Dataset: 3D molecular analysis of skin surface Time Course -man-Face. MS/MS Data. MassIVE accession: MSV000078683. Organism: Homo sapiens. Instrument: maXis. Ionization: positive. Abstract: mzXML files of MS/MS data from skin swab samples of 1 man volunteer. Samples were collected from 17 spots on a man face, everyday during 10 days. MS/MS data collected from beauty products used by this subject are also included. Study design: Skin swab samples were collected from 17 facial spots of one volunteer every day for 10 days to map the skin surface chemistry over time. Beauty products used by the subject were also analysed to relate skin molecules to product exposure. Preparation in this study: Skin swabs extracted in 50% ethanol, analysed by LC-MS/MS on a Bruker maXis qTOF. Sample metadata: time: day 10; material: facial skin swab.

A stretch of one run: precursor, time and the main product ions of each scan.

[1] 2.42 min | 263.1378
m/z 263.138 (100) | 103.054 (83) | 120.082 (62) | 246.203 (43) | 234.076 (41) | 121.083 (39) | 261.149 (36) | 104.051 (34) | 212.863 (31) | 166.086 (28) | 166.106 (12)

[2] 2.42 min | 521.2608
m/z 521.259 (100) | 498.500 (77) | 215.143 (51) | 284.080 (46) | 480.492 (43) | 307.132 (42) | 480.462 (42) | 280.168 (40) | 433.477 (40) | 518.767 (39) | 485.593 (37) | 480.977 (36) | 387.168 (34) | 256.964 (33) | 489.504 (33) | 513.161 (33) | 499.000 (32) | 247.140 (30) | 453.184 (30) | 294.171 (29) | 387.035 (24) | 434.941 (21) | 507.483 (21) | 248.996 (19) | 242.054 (9)

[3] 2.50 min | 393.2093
m/z 393.206 (100) | 120.078 (54) | 391.199 (54) | 198.118 (50) | 148.907 (48) | 384.725 (47) | 383.695 (43) | 163.080 (42) | 391.382 (40) | 209.122 (37) | 249.166 (36) | 133.091 (35) | 331.972 (35) | 383.172 (35) | 129.047 (34) | 167.028 (34) | 261.112 (32) | 216.092 (31) | 309.162 (30) | 187.144 (29) | 279.160 (28) | 349.078 (27) | 323.262 (26) | 162.076 (25) | 312.190 (25) | 359.168 (22) | 301.169 (21) | 311.167 (21) | 370.202 (20) | 329.179 (17) | 352.426 (9)

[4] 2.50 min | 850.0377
m/z 808.007 (100) | 850.048 (43) | 747.627 (39) | 451.952 (36) | 598.021 (36) | 848.385 (35) | 614.126 (34) | 845.894 (32) | 548.465 (30) | 348.967 (29) | 809.017 (29) | 307.195 (28) | 519.112 (28) | 706.618 (28) | 841.951 (28) | 432.011 (27) | 567.855 (27) | 543.937 (26) | 754.029 (26) | 676.979 (25) | 702.064 (24) | 843.176 (23) | 788.121 (22) | 777.208 (21) | 395.159 (21) | 493.135 (21) | 400.220 (19) | 569.246 (18) | 675.969 (17) | 846.902 (17) | 837.827 (15) | 800.732 (14) | 686.990 (12) | 398.466 (12) | 479.969 (12) | 845.784 (12)

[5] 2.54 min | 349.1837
m/z 349.184 (100) | 342.981 (25) | 270.126 (19) | 258.139 (18) | 266.105 (18) | 157.080 (17) | 291.189 (16) | 209.064 (15) | 265.119 (15) | 268.144 (14) | 235.113 (14) | 286.932 (14) | 233.143 (13) | 301.218 (13) | 255.107 (12) | 187.098 (12) | 345.374 (12) | 312.074 (11) | 316.155 (11) | 106.021 (10) | 347.248 (10) | 185.116 (10) | 242.222 (10) | 334.891 (9) | 229.106 (9) | 228.110 (9) | 215.008 (8) | 338.876 (8) | 338.133 (7) | 340.835 (7)

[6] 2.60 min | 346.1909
m/z 215.103 (100) | 321.689 (63) | 327.212 (51) | 187.105 (46) | 248.126 (45) | 299.080 (44) | 153.048 (43) | 211.150 (43) | 213.162 (43) | 258.098 (41) | 175.106 (40) | 281.076 (40) | 231.132 (39) | 129.921 (38) | 322.286 (37) | 230.930 (36) | 253.058 (36) | 276.132 (35) | 300.842 (35) | 215.134 (31) | 247.134 (31) | 329.132 (31) | 299.197 (30) | 247.069 (28) | 283.138 (27) | 344.165 (26) | 187.131 (17) | 322.361 (10) | 229.109 (9) | 144.032 (5)

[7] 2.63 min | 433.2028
m/z 433.201 (100) | 263.142 (13) | 272.174 (13) | 373.856 (13) | 376.076 (13) | 185.135 (11) | 300.151 (11) | 110.070 (10) | 353.200 (10) | 325.114 (10) | 411.502 (10) | 430.214 (10) | 194.943 (9) | 221.133 (9) | 315.929 (9) | 317.196 (9) | 274.118 (8) | 349.804 (8) | 377.274 (8) | 430.272 (8) | 99.972 (8) | 387.200 (8) | 134.090 (7) | 256.132 (7) | 309.176 (7) | 310.865 (7) | 416.215 (7) | 410.240 (7) | 413.111 (7) | 351.179 (7) | 319.224 (6) | 250.027 (6) | 347.059 (6)

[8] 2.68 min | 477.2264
m/z 477.229 (100) | 464.250 (14) | 172.197 (12) | 358.245 (11) | 285.144 (11) | 417.069 (11) | 468.678 (11) | 280.135 (10) | 323.197 (10) | 358.162 (10) | 457.219 (10) | 369.016 (9) | 332.110 (9) | 355.087 (9) | 202.090 (9) | 213.171 (9) | 457.278 (9) | 206.886 (9) | 398.160 (9) | 290.147 (8) | 331.262 (8) | 223.124 (8) | 250.125 (8) | 474.964 (8) | 259.093 (8) | 263.107 (8) | 361.885 (8) | 302.186 (8) | 362.147 (8) | 294.349 (7) | 252.991 (7) | 254.939 (7) | 475.476 (7) | 350.683 (6)

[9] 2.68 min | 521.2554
m/z 521.262 (100) | 518.749 (40) | 329.016 (32) | 369.681 (32) | 498.489 (32) | 238.107 (30) | 416.276 (30) | 353.233 (30) | 518.272 (28) | 518.953 (28) | 433.225 (27) | 317.221 (26) | 480.074 (26) | 159.014 (25) | 301.964 (24) | 480.467 (24) | 192.113 (24) | 205.118 (24) | 250.960 (23) | 274.877 (22) | 276.106 (22) | 170.059 (22) | 504.287 (21) | 277.122 (21) | 291.933 (21) | 394.123 (19) | 449.021 (18) | 518.214 (18) | 196.159 (18) | 391.673 (18) | 465.332 (18) | 285.202 (17) | 334.148 (17) | 503.241 (17) | 519.724 (16) | 505.141 (14)

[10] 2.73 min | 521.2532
m/z 521.255 (100) | 519.266 (17) | 516.933 (14) | 518.264 (13) | 518.455 (12) | 302.982 (11) | 480.493 (11) | 498.489 (11) | 480.461 (10) | 498.980 (10) | 343.117 (10) | 516.268 (10) | 110.072 (9) | 411.180 (9) | 211.035 (9) | 390.666 (9) | 436.200 (9) | 501.283 (9) | 223.106 (8) | 343.088 (8) | 442.474 (8) | 97.986 (8) | 270.126 (8) | 519.107 (8) | 363.956 (8) | 259.779 (7) | 512.269 (7) | 354.064 (7) | 419.201 (7) | 505.172 (7) | 518.233 (6) | 320.908 (6) | 518.962 (6) | 275.085 (6) | 347.059 (6)

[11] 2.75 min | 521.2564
m/z 521.258 (100) | 515.003 (12) | 518.387 (12) | 129.103 (11) | 438.852 (11) | 480.497 (10) | 436.707 (10) | 498.489 (9) | 518.428 (9) | 258.024 (9) | 123.107 (8) | 518.219 (8) | 308.100 (8) | 458.189 (8) | 213.052 (8) | 451.259 (8) | 514.181 (8) | 377.204 (8) | 243.084 (7) | 361.151 (7) | 454.745 (7) | 484.196 (7) | 499.138 (7) | 519.271 (7) | 297.097 (7) | 341.225 (7) | 489.487 (7) | 505.266 (7) | 519.112 (7) | 310.136 (6) | 464.276 (6)

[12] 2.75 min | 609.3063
m/z 609.303 (100) | 493.241 (62) | 607.579 (55) | 363.147 (51) | 261.263 (48) | 586.344 (47) | 601.912 (47) | 522.682 (43) | 607.187 (42) | 291.172 (38) | 477.226 (38) | 516.187 (37) | 606.633 (37) | 600.262 (36) | 226.113 (34) | 415.258 (34) | 239.119 (33) | 304.217 (33) | 467.218 (33) | 115.904 (30) | 251.105 (30) | 461.809 (30) | 545.114 (29) | 297.907 (29) | 387.047 (29) | 516.020 (29) | 606.726 (29) | 505.740 (27) | 435.747 (26) | 551.265 (26) | 424.704 (25) | 532.305 (25) | 607.344 (25) | 197.939 (24) | 301.142 (24) | 413.152 (23)

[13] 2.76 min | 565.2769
m/z 565.281 (100) | 563.671 (30) | 490.756 (24) | 562.825 (24) | 540.986 (23) | 562.202 (22) | 563.624 (22) | 445.095 (21) | 162.045 (20) | 225.171 (20) | 306.160 (20) | 479.346 (18) | 563.339 (18) | 550.224 (18) | 245.127 (17) | 482.358 (17) | 544.218 (17) | 562.618 (17) | 549.104 (16) | 562.355 (16) | 554.926 (15) | 126.910 (14) | 329.089 (14) | 196.801 (13) | 516.734 (13) | 433.183 (13) | 540.274 (13) | 354.199 (12) | 483.184 (12) | 257.127 (12) | 391.343 (12) | 477.122 (12) | 563.170 (12) | 266.940 (11)

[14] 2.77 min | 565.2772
m/z 565.282 (100) | 558.960 (30) | 558.499 (23) | 519.897 (22) | 520.596 (22) | 516.698 (20) | 481.549 (19) | 511.445 (19) | 282.740 (19) | 373.122 (19) | 324.114 (18) | 558.283 (18) | 220.113 (18) | 479.686 (17) | 320.976 (17) | 562.311 (17) | 562.660 (17) | 545.374 (16) | 181.098 (16) | 348.120 (16) | 554.757 (15) | 405.244 (14) | 523.315 (14) | 562.165 (14) | 233.140 (14) | 352.123 (14) | 161.021 (13) | 297.046 (13) | 545.221 (13) | 548.339 (13) | 349.179 (13) | 212.135 (12) | 217.112 (12) | 538.318 (12) | 553.361 (12) | 280.072 (12)

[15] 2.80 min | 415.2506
m/z 415.249 (100) | 188.120 (49) | 326.246 (49) | 235.161 (44) | 413.256 (43) | 251.118 (42) | 178.126 (41) | 167.106 (40) | 205.100 (40) | 399.241 (40) | 178.086 (39) | 185.151 (38) | 382.701 (38) | 272.142 (37) | 144.083 (35) | 390.166 (35) | 393.191 (35) | 400.192 (34) | 160.138 (32) | 397.659 (32) | 171.117 (30) | 265.154 (30) | 132.078 (29) | 133.054 (27) | 397.203 (27) | 227.176 (25) | 363.105 (25) | 327.239 (24) | 413.224 (24) | 239.083 (22) | 327.195 (22)

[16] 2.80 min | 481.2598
m/z 481.263 (100) | 378.709 (22) | 477.030 (21) | 440.492 (20) | 479.231 (18) | 280.122 (17) | 478.238 (17) | 120.076 (16) | 379.213 (16) | 434.696 (16) | 241.086 (15) | 283.145 (15) | 386.221 (15) | 386.804 (14) | 444.125 (14) | 261.125 (14) | 396.248 (13) | 479.272 (13) | 246.097 (12) | 219.078 (12) | 121.084 (12) | 278.117 (12) | 470.269 (12) | 442.821 (11) | 479.172 (11) | 436.283 (10) | 445.224 (9)

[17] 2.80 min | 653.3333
m/z 653.327 (100) | 643.208 (49) | 651.685 (38) | 392.032 (34) | 536.311 (32) | 646.543 (31) | 517.173 (30) | 585.693 (30) | 617.920 (29) | 349.153 (29) | 273.035 (28) | 416.175 (28) | 650.385 (28) | 651.832 (28) | 597.155 (27) | 338.685 (26) | 651.336 (26) | 412.157 (25) | 612.313 (25) | 224.124 (24) | 265.057 (24) | 343.224 (21) | 651.309 (20) | 414.269 (19) | 208.978 (19) | 327.163 (19) | 448.177 (19) | 190.063 (18) | 514.081 (18) | 651.321 (18) | 474.859 (18) | 313.133 (17) | 417.190 (17) | 217.077 (16)

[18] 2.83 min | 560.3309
m/z 560.334 (100) | 245.077 (75) | 298.213 (70) | 554.278 (61) | 558.715 (50) | 378.787 (50) | 553.997 (49) | 478.653 (47) | 248.111 (46) | 252.036 (46) | 362.143 (46) | 510.028 (45) | 517.186 (45) | 189.055 (43) | 398.279 (43) | 558.104 (42) | 514.303 (39) | 361.030 (38) | 499.129 (38) | 529.791 (37) | 543.192 (37) | 129.085 (36) | 416.110 (36) | 532.511 (36) | 557.291 (36) | 302.113 (34) | 471.271 (34) | 543.302 (34) | 544.292 (34) | 544.340 (34) | 459.229 (33) | 307.112 (32) | 447.011 (31) | 201.045 (30) | 319.014 (30) | 462.352 (30)

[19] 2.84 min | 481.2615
m/z 481.261 (100) | 412.884 (24) | 416.240 (22) | 479.254 (19) | 437.127 (18) | 449.746 (18) | 437.498 (18) | 213.049 (16) | 187.106 (16) | 478.232 (16) | 445.258 (15) | 479.290 (15) | 310.175 (14) | 427.230 (14) | 267.151 (14) | 458.283 (14) | 110.068 (14) | 478.754 (14) | 182.929 (13) | 282.098 (13) | 316.017 (13) | 447.003 (12) | 235.113 (12) | 255.753 (12) | 425.176 (12) | 279.180 (11) | 280.172 (11) | 425.697 (10) | 439.306 (10) | 478.370 (10) | 323.133 (10) | 312.127 (10) | 115.089 (9) | 177.097 (9) | 182.950 (9) | 349.101 (9)

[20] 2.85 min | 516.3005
m/z 499.276 (100) | 117.055 (69) | 500.282 (59) | 516.306 (55) | 513.053 (50) | 485.979 (44) | 113.025 (43) | 261.160 (42) | 480.244 (42) | 514.650 (42) | 143.057 (40) | 514.763 (40) | 365.088 (38) | 399.842 (38) | 283.168 (37) | 508.218 (35) | 213.043 (34) | 274.178 (34) | 513.757 (33) | 205.038 (33) | 402.245 (33) | 307.028 (31) | 440.254 (30) | 493.776 (30) | 501.282 (30) | 182.093 (29) | 449.970 (29) | 211.127 (29) | 177.107 (28) | 487.736 (28) | 304.126 (27) | 433.328 (27) | 499.169 (27) | 513.811 (27) | 514.289 (27) | 369.165 (26)

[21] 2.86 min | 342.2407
m/z 213.157 (100) | 211.146 (77) | 227.173 (43) | 140.019 (42) | 212.146 (41) | 209.007 (40) | 190.992 (40) | 273.184 (38) | 245.170 (37) | 235.140 (36) | 279.060 (36) | 319.690 (36) | 340.145 (36) | 309.082 (35) | 340.677 (34) | 183.150 (31) | 229.154 (31) | 270.103 (31) | 266.114 (31) | 127.074 (28) | 246.187 (27) | 309.107 (26) | 242.154 (24) | 303.048 (24) | 312.155 (24) | 295.836 (22) | 340.174 (21) | 295.224 (19) | 294.205 (15) | 231.172 (14) | 336.251 (10) | 199.173 (9) | 177.004 (8) | 179.212 (8)

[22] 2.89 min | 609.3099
m/z 609.310 (100) | 606.784 (13) | 563.113 (12) | 443.932 (11) | 457.201 (11) | 343.165 (10) | 591.149 (10) | 607.289 (10) | 232.141 (10) | 323.143 (8) | 500.739 (8) | 605.731 (8) | 352.168 (8) | 466.147 (8) | 219.093 (8) | 492.256 (8) | 607.195 (8) | 421.204 (8) | 597.802 (8) | 318.101 (7) | 404.763 (7) | 493.179 (7) | 605.804 (7) | 224.165 (7) | 548.162 (7) | 607.358 (7) | 334.155 (7) | 380.221 (7) | 305.147 (7) | 235.021 (6) | 573.351 (6)

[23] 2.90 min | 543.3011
m/z 543.302 (100) | 498.499 (64) | 480.487 (60) | 524.212 (42) | 109.068 (40) | 207.072 (37) | 415.136 (37) | 463.230 (35) | 112.052 (34) | 489.231 (34) | 249.160 (33) | 518.735 (33) | 99.043 (32) | 501.889 (32) | 541.319 (32) | 510.010 (32) | 541.276 (32) | 489.489 (31) | 499.008 (31) | 511.760 (31) | 491.214 (30) | 301.155 (29) | 329.157 (29) | 436.170 (29) | 507.496 (29) | 526.496 (27) | 162.938 (27) | 290.262 (27) | 411.078 (27) | 151.096 (26) | 246.978 (25) | 480.981 (25) | 540.634 (25) | 137.063 (24) | 263.120 (24) | 279.177 (23)

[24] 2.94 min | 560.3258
m/z 543.302 (100) | 544.312 (56) | 560.328 (46) | 557.803 (32) | 557.554 (28) | 97.041 (27) | 155.073 (26) | 558.612 (25) | 543.103 (22) | 557.996 (22) | 195.118 (22) | 349.189 (22) | 429.236 (22) | 536.012 (21) | 499.244 (20) | 279.147 (20) | 190.124 (19) | 337.145 (19) | 198.084 (19) | 545.300 (19) | 166.145 (18) | 558.790 (18) | 261.138 (18) | 193.154 (18) | 398.279 (18) | 102.923 (17) | 277.148 (16) | 400.235 (15) | 541.342 (15) | 312.950 (15) | 332.930 (15) | 523.099 (14) | 558.701 (14) | 359.228 (13) | 489.760 (13)

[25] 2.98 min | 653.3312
m/z 653.336 (100) | 601.936 (14) | 203.062 (13) | 644.309 (13) | 649.883 (13) | 96.884 (12) | 146.067 (12) | 590.815 (11) | 598.956 (10) | 625.518 (10) | 205.075 (10) | 217.109 (10) | 457.227 (10) | 608.978 (10) | 580.681 (9) | 650.253 (9) | 302.179 (9) | 220.069 (8) | 413.244 (8) | 486.216 (8) | 512.355 (8) | 651.309 (8) | 334.006 (8) | 272.158 (7) | 562.028 (7) | 372.107 (7) | 398.200 (6) | 424.991 (6)

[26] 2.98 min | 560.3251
m/z 543.299 (100) | 544.303 (59) | 558.033 (55) | 267.180 (54) | 544.923 (51) | 397.267 (50) | 539.011 (50) | 462.566 (48) | 196.031 (45) | 238.086 (44) | 460.190 (41) | 556.300 (41) | 558.066 (41) | 214.119 (40) | 522.996 (40) | 145.018 (37) | 427.654 (37) | 536.519 (37) | 557.798 (37) | 474.235 (36) | 261.157 (35) | 557.756 (35) | 558.292 (35) | 353.203 (34) | 525.361 (34) | 289.090 (33) | 349.183 (33) | 553.323 (33) | 560.331 (33) | 370.191 (32) | 262.129 (30) | 303.131 (30) | 521.236 (29) | 199.142 (27) | 556.826 (25) | 514.258 (24)

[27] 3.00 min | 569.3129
m/z 569.314 (100) | 566.287 (35) | 567.301 (20) | 535.500 (17) | 449.940 (17) | 567.603 (16) | 159.032 (15) | 526.507 (15) | 567.794 (15) | 198.897 (14) | 464.276 (14) | 457.197 (14) | 307.115 (13) | 426.486 (13) | 466.702 (13) | 151.035 (13) | 389.168 (13) | 551.326 (13) | 359.229 (12) | 549.024 (12) | 567.256 (12) | 264.154 (12) | 506.049 (12) | 567.737 (11) | 506.981 (11) | 186.918 (11) | 565.293 (11) | 136.079 (11) | 498.213 (11) | 527.279 (11) | 301.035 (10) | 301.159 (10) | 233.073 (10) | 509.165 (9)

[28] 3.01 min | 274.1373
m/z 221.053 (100) | 227.059 (100) | 143.045 (86) | 133.142 (82) | 163.070 (78) | 107.011 (71) | 253.172 (22)

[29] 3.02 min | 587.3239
m/z 587.326 (100) | 265.162 (18) | 585.296 (15) | 134.881 (15) | 579.721 (15) | 350.195 (14) | 438.243 (14) | 569.251 (13) | 561.287 (13) | 362.150 (13) | 367.203 (12) | 583.686 (12) | 240.160 (12) | 261.128 (11) | 221.127 (11) | 315.161 (11) | 318.168 (11) | 327.185 (11) | 381.001 (11) | 176.097 (11) | 349.194 (11) | 278.100 (11) | 283.173 (11) | 470.882 (11) | 111.041 (10) | 137.058 (10) | 519.769 (10) | 567.329 (10) | 133.084 (10) | 177.116 (10) | 219.131 (10) | 176.031 (10) | 239.143 (10) | 332.088 (10) | 331.164 (9) | 477.135 (9)

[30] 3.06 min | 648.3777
m/z 648.380 (100) | 631.361 (74) | 646.351 (71) | 644.718 (64) | 598.362 (56) | 603.685 (52) | 276.950 (50) | 293.185 (50) | 271.108 (43) | 226.157 (42) | 333.123 (42) | 645.971 (42) | 646.786 (40) | 646.852 (40) | 240.138 (39) | 472.040 (38) | 643.621 (38) | 285.144 (37) | 337.123 (36) | 467.270 (36) | 514.587 (36) | 646.305 (36) | 225.960 (35) | 446.229 (35) | 632.356 (34) | 633.367 (33) | 645.211 (33) | 645.719 (33) | 249.150 (32) | 256.884 (32) | 613.342 (32) | 535.730 (31) | 357.036 (30) | 364.225 (30) | 645.263 (30) | 606.681 (28)

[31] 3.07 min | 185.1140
m/z 185.113 (100) | 105.921 (30) | 145.109 (24) | 183.066 (22) | 151.079 (20) | 128.067 (19) | 163.121 (19) | 116.948 (18) | 169.968 (16)

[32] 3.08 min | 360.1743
m/z 360.177 (100) | 160.135 (8) | 199.184 (8) | 358.281 (8) | 223.284 (8) | 245.180 (8) | 216.116 (8) | 357.206 (7) | 358.178 (7) | 218.872 (7) | 201.118 (7) | 226.948 (7) | 227.062 (7) | 309.715 (7) | 227.171 (7) | 235.241 (7) | 74.874 (7) | 213.081 (6) | 114.986 (6) | 229.899 (6) | 341.309 (6) | 285.080 (6) | 118.022 (6) | 358.245 (6) | 357.157 (5) | 301.840 (5) | 357.725 (5) | 228.182 (5) | 261.138 (5) | 188.027 (5) | 345.151 (5) | 331.225 (5)

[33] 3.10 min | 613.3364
m/z 613.339 (100) | 611.319 (42) | 610.309 (22) | 404.227 (14) | 610.593 (14) | 167.072 (13) | 489.698 (13) | 598.269 (13) | 302.947 (12) | 609.838 (12) | 439.995 (12) | 526.091 (11) | 272.145 (11) | 567.889 (11) | 610.049 (11) | 360.205 (11) | 561.598 (11) | 399.217 (10) | 611.668 (10) | 135.851 (10) | 319.160 (10) | 477.970 (10) | 529.328 (10) | 352.986 (10) | 566.443 (10) | 564.172 (9) | 611.751 (9) | 302.210 (9) | 566.192 (9) | 611.825 (9) | 184.196 (8) | 341.206 (8) | 357.161 (8) | 593.348 (8)

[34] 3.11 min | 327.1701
m/z 305.152 (100) | 208.099 (91) | 210.116 (77) | 287.843 (72) | 263.137 (71) | 230.115 (70) | 194.079 (66) | 285.278 (63) | 325.174 (63) | 327.171 (61) | 218.866 (58) | 295.118 (58) | 252.131 (57) | 325.213 (56) | 312.137 (54) | 313.207 (49) | 254.269 (48) | 280.165 (46) | 311.130 (46) | 325.184 (46) | 199.066 (44) | 213.046 (43) | 312.197 (43) | 215.105 (41) | 306.160 (41) | 265.261 (39) | 199.111 (34) | 239.214 (33) | 261.131 (33) | 163.946 (24) | 186.084 (24) | 151.099 (23)

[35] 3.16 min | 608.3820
m/z 608.386 (100) | 356.153 (41) | 590.946 (39) | 606.326 (34) | 412.254 (32) | 478.418 (32) | 518.373 (32) | 606.814 (32) | 601.335 (31) | 233.073 (31) | 285.164 (31) | 606.000 (31) | 605.329 (30) | 318.030 (28) | 551.274 (28) | 360.875 (26) | 547.221 (26) | 381.200 (25) | 545.137 (24) | 349.157 (23) | 267.154 (23) | 589.346 (23) | 517.250 (22) | 523.424 (22) | 565.401 (22)

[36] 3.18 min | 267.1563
m/z 267.157 (100) | 265.139 (32) | 121.983 (24) | 249.188 (23) | 258.162 (22) | 121.095 (22) | 205.095 (22) | 249.114 (21) | 265.102 (20) | 221.000 (19) | 242.882 (19) | 180.942 (18) | 209.116 (17) | 174.090 (13) | 199.161 (13) | 193.102 (6) | 265.200 (6)

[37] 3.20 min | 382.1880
m/z 382.189 (100) | 177.113 (8) | 333.195 (7) | 360.686 (6) | 261.135 (6) | 151.072 (5) | 360.195 (5) | 105.064 (5) | 380.142 (5) | 166.093 (5) | 373.195 (5) | 139.109 (5) | 111.091 (4) | 210.113 (4) | 366.165 (4) | 293.192 (4) | 327.138 (4) | 300.693 (4) | 313.221 (4) | 368.152 (4) | 217.138 (4) | 233.203 (4) | 197.083 (4) | 265.083 (4)

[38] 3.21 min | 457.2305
m/z 457.231 (100) | 426.204 (18) | 338.188 (13) | 252.131 (12) | 454.510 (12) | 454.724 (10) | 274.142 (10) | 434.663 (10) | 97.907 (9) | 241.068 (8) | 102.895 (8) | 233.185 (8) | 164.068 (8) | 349.190 (8) | 363.204 (8) | 315.115 (7) | 187.158 (7) | 372.249 (7) | 454.987 (7) | 446.746 (6) | 233.985 (6) | 277.122 (6) | 372.196 (6) | 455.212 (6) | 434.186 (5) | 455.263 (5) | 359.157 (5) | 324.178 (5) | 327.188 (5)

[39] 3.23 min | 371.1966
m/z 369.229 (100) | 214.116 (88) | 231.120 (88) | 348.668 (88) | 209.099 (85) | 307.104 (83) | 227.053 (78) | 369.172 (78) | 217.109 (77) | 274.135 (74) | 253.229 (72) | 351.030 (72) | 369.288 (70) | 234.820 (68) | 318.168 (68) | 331.189 (68) | 369.688 (67) | 263.145 (64) | 340.178 (64) | 327.201 (62) | 122.067 (61) | 186.086 (61) | 305.158 (61) | 265.942 (58)

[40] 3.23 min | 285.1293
m/z 285.132 (100) | 243.238 (24) | 283.108 (15) | 267.164 (14) | 185.137 (13) | 200.112 (13) | 251.203 (12) | 215.084 (12) | 282.117 (11) | 245.226 (11) | 222.016 (10) | 283.255 (10) | 221.092 (10) | 240.076 (10) | 283.131 (10) | 227.053 (8) | 257.267 (8) | 183.101 (7) | 221.062 (7) | 240.123 (6) | 149.133 (6) | 261.241 (5) | 283.234 (4) | 283.339 (2)
